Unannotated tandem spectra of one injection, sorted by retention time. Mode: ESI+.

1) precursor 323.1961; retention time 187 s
m/e | rel_int
----- | -----
82.938 | 7
168.096 | 6
171.080 | 14
175.043 | 12
211.114 | 7
213.122 | 16
222.886 | 6
227.142 | 8
242.144 | 6
254.078 | 5
254.918 | 6
288.196 | 9
301.093 | 6
323.197 | 100

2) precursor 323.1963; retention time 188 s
m/e | rel_int
----- | -----
80.945 | 9
135.000 | 8
135.079 | 8
163.066 | 8
173.095 | 12
213.125 | 10
214.103 | 8
240.102 | 12
259.959 | 12
263.995 | 11
265.048 | 12
271.184 | 11
321.153 | 11
323.199 | 100

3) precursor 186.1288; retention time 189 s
m/e | rel_int
----- | -----
103.050 | 7
123.074 | 6
125.021 | 8
127.091 | 10
128.082 | 7
138.951 | 9
144.993 | 9
145.101 | 23
162.062 | 9
163.082 | 7
163.112 | 100
165.109 | 6
181.121 | 15
182.122 | 15

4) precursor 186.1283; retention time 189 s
m/e | rel_int
----- | -----
75.019 | 8
80.017 | 6
93.032 | 13
95.012 | 7
116.997 | 6
127.093 | 11
145.100 | 47
163.112 | 100
164.111 | 7
165.111 | 11
176.015 | 7
181.014 | 8
181.121 | 23
186.130 | 16

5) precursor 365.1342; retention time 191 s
m/e | rel_int
----- | -----
214.920 | 6
225.070 | 8
254.134 | 9
262.876 | 8
269.104 | 7
274.075 | 8
288.088 | 6
365.136 | 100

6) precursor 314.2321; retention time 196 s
m/e | rel_int
----- | -----
149.057 | 100
153.123 | 13
154.127 | 7
154.934 | 6
161.127 | 7
194.893 | 5
194.992 | 7
233.106 | 6
255.021 | 8
255.158 | 11
287.054 | 6
297.121 | 6
312.225 | 9
314.235 | 52

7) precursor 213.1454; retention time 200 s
m/e | rel_int
----- | -----
131.929 | 6
137.057 | 7
150.011 | 6
152.935 | 16
159.021 | 8
161.997 | 5
171.930 | 6
172.952 | 5
189.953 | 8
190.995 | 10
195.039 | 7
196.124 | 6
213.146 | 100

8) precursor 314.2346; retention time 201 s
m/e | rel_int
----- | -----
76.999 | 8
105.030 | 11
126.093 | 12
149.057 | 100
150.058 | 11
194.993 | 20
206.136 | 9
210.934 | 11
213.003 | 25
255.151 | 18
272.956 | 8
275.082 | 9
297.068 | 8
314.237 | 86

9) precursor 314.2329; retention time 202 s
m/e | rel_int
----- | -----
137.011 | 10
149.056 | 100
151.141 | 9
194.907 | 9
194.936 | 9
196.967 | 17
214.973 | 14
216.965 | 9
232.030 | 8
255.159 | 20
255.978 | 10
256.170 | 8
287.105 | 10
314.236 | 97

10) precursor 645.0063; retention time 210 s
m/e | rel_int
----- | -----
84.017 | 60
142.936 | 60
165.079 | 62
204.975 | 56
248.091 | 53
367.197 | 80
449.141 | 40
499.363 | 56
528.950 | 100
531.140 | 44
553.918 | 51
568.984 | 44
581.853 | 42
599.706 | 58

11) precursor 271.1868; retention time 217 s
m/e | rel_int
----- | -----
168.946 | 7
177.925 | 5
190.982 | 6
210.970 | 8
212.971 | 6
219.094 | 6
271.189 | 100

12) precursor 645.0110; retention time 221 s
m/e | rel_int
----- | -----
118.987 | 22
217.010 | 38
288.817 | 22
337.104 | 51
445.004 | 25
514.863 | 31
515.073 | 28
519.444 | 32
528.741 | 25
530.743 | 23
540.917 | 23
547.260 | 28
551.085 | 25
645.006 | 100

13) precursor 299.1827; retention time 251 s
m/e | rel_int
----- | -----
138.934 | 7
141.031 | 5
198.997 | 6
212.861 | 6
233.879 | 6
250.857 | 9
253.173 | 11
254.995 | 7
256.947 | 8
257.149 | 7
259.133 | 5
280.102 | 9
286.035 | 10
299.183 | 100

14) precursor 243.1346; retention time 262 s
m/e | rel_int
----- | -----
90.943 | 8
105.025 | 8
158.013 | 6
178.905 | 8
216.954 | 7
218.992 | 12
243.135 | 100

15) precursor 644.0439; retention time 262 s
m/e | rel_int
----- | -----
196.874 | 67
254.823 | 50
337.110 | 100
347.143 | 72
425.041 | 67
427.025 | 97
476.813 | 64
498.885 | 64
516.699 | 81
518.833 | 89
541.035 | 50
585.256 | 61
622.022 | 50
625.054 | 53

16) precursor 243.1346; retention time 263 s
m/e | rel_int
----- | -----
160.965 | 5
177.030 | 5
178.895 | 5
185.008 | 6
218.020 | 5
225.015 | 10
226.180 | 4
243.135 | 100

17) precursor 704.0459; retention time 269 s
m/e | rel_int
----- | -----
134.999 | 6
150.974 | 7
259.129 | 7
337.104 | 6
372.712 | 11
383.879 | 8
394.787 | 7
436.973 | 6
542.891 | 6
589.556 | 6
605.758 | 6
644.009 | 100
645.006 | 13
684.417 | 5

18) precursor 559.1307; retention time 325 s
m/e | rel_int
----- | -----
224.064 | 2
226.055 | 2
229.035 | 2
300.058 | 3
301.056 | 2
302.054 | 2
339.931 | 2
356.051 | 2
357.063 | 2
371.099 | 3
372.096 | 5
373.101 | 7
520.432 | 2
559.132 | 100

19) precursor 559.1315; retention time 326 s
m/e | rel_int
----- | -----
224.062 | 2
225.053 | 3
286.010 | 2
287.008 | 2
299.058 | 2
301.062 | 2
356.067 | 2
357.080 | 2
358.073 | 2
371.107 | 2
373.098 | 8
374.095 | 3
377.082 | 2
559.131 | 100

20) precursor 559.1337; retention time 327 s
m/e | rel_int
----- | -----
123.114 | 5
146.999 | 4
209.043 | 5
233.820 | 4
238.126 | 3
283.331 | 5
285.023 | 6
288.017 | 4
302.072 | 4
357.055 | 13
359.071 | 4
465.231 | 6
513.407 | 4
559.128 | 100

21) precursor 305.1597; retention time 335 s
m/e | rel_int
----- | -----
153.007 | 11
162.905 | 7
164.920 | 6
175.981 | 6
191.140 | 8
245.107 | 8
252.897 | 6
254.904 | 6
262.126 | 5
262.888 | 12
282.903 | 6
303.063 | 6
303.117 | 7
305.156 | 100

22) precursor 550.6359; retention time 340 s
m/e | rel_int
----- | -----
167.907 | 59
251.931 | 100
280.896 | 63
284.819 | 74
298.299 | 63
305.137 | 63
337.097 | 63
366.346 | 63
413.052 | 63
426.368 | 67
431.776 | 63
440.949 | 74
472.860 | 74
507.014 | 67

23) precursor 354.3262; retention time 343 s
m/e | rel_int
----- | -----
83.079 | 10
95.008 | 15
137.056 | 8
137.090 | 10
175.131 | 9
184.069 | 8
217.200 | 8
251.129 | 8
308.898 | 11
313.290 | 48
331.304 | 100
332.306 | 38
333.296 | 16
349.312 | 10

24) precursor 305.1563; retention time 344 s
m/e | rel_int
----- | -----
80.940 | 7
89.054 | 8
162.904 | 8
167.991 | 6
225.888 | 6
234.890 | 7
235.899 | 7
236.894 | 7
244.889 | 7
244.986 | 8
252.914 | 5
280.831 | 6
280.900 | 23
305.156 | 100

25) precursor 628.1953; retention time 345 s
m/e | rel_int
----- | -----
223.063 | 48
225.046 | 13
281.051 | 12
285.011 | 15
297.085 | 17
299.061 | 16
355.070 | 68
356.073 | 26
371.102 | 100
372.103 | 41
373.096 | 16
429.090 | 11
445.123 | 25
446.120 | 13

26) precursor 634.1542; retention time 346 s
m/e | rel_int
----- | -----
99.046 | 10
225.059 | 16
303.122 | 7
306.323 | 9
312.951 | 8
357.072 | 9
358.083 | 15
362.022 | 9
372.102 | 10
373.098 | 9
374.097 | 12
445.256 | 7
463.015 | 9
634.151 | 100

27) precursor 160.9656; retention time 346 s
m/e | rel_int
----- | -----
117.955 | 6
118.954 | 17
142.955 | 15
150.952 | 5
160.962 | 100

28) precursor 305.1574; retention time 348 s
m/e | rel_int
----- | -----
163.903 | 8
191.870 | 6
238.897 | 8
244.137 | 7
244.877 | 7
249.101 | 8
252.909 | 7
254.888 | 7
256.888 | 6
280.922 | 7
281.073 | 12
282.891 | 6
298.911 | 10
305.156 | 100

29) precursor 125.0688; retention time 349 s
m/e | rel_int
----- | -----
83.057 | 19
84.037 | 16
111.942 | 33
115.962 | 45
116.966 | 55
125.067 | 100

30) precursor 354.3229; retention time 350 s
m/e | rel_int
----- | -----
95.013 | 8
101.036 | 8
113.073 | 14
117.070 | 13
147.080 | 17
161.094 | 7
208.091 | 7
223.237 | 8
251.278 | 7
313.290 | 41
331.304 | 100
332.301 | 31
349.310 | 18
354.319 | 36

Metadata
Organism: Homo sapiens
Acquired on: maXis
Study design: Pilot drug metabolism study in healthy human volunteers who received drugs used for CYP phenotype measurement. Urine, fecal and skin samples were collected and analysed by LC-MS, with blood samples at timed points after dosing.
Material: urine
Clinical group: healthy
Title: DrugMetabolism
Repository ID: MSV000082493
